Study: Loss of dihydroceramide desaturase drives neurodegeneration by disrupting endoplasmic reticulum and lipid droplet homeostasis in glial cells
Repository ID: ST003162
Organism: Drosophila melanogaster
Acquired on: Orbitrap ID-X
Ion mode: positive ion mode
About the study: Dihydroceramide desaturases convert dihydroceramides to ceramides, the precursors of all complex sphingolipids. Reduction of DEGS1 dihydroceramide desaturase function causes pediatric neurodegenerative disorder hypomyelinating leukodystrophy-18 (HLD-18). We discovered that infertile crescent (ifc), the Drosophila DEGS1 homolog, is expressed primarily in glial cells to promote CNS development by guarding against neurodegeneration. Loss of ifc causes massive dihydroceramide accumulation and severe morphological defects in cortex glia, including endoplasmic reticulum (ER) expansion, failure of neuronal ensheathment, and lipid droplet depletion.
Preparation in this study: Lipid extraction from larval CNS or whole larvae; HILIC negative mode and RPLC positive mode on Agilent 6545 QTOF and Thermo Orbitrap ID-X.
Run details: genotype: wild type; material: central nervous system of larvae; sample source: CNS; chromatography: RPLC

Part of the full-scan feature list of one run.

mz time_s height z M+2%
414.285 199 1.4e5 1 -
468.390 199 1.1e5 1 -
484.363 199 8.2e4 - -
419.241 199 6.3e4 1 -
370.259 199 4.4e4 1 -
822.594 199 4.3e4 1 -
946.773 200 1.7e5 1 -
427.829 200 6.3e4 - -
431.909 200 5.0e4 - -
1116.720 200 4.2e4 - -
1166.699 200 4.1e4 - -
793.885 200 4.0e4 - -
918.774 200 4.0e4 - -
902.809 200 2.0e5 - -
778.567 200 1.1e5 1 -
573.957 200 8.7e4 - -
520.340 200 8.5e4 1 -
399.294 200 7.3e4 - -
739.529 200 5.9e4 - -
1254.736 200 5.7e4 - -
1320.681 200 5.4e4 - -
731.423 200 4.9e4 1 -
379.305 201 4.1e4 - -
332.331 201 2.1e5 - -
452.277 201 1.1e5 1 -
735.500 201 7.6e4 - -
396.332 202 9.6e4 - -
734.541 203 1.0e5 1 -
665.499 203 4.0e4 - -
380.337 205 2.3e5 1 -
676.499 205 1.5e5 1 -
704.531 205 1.2e5 1 -
749.921 205 1.1e5 - -
691.474 205 1.1e5 - -
468.390 205 9.4e4 1 -
634.452 205 9.2e4 1 -
333.335 205 8.1e4 - -
621.464 205 8.0e4 - -
512.416 205 7.7e4 - -
335.279 205 7.7e4 - -
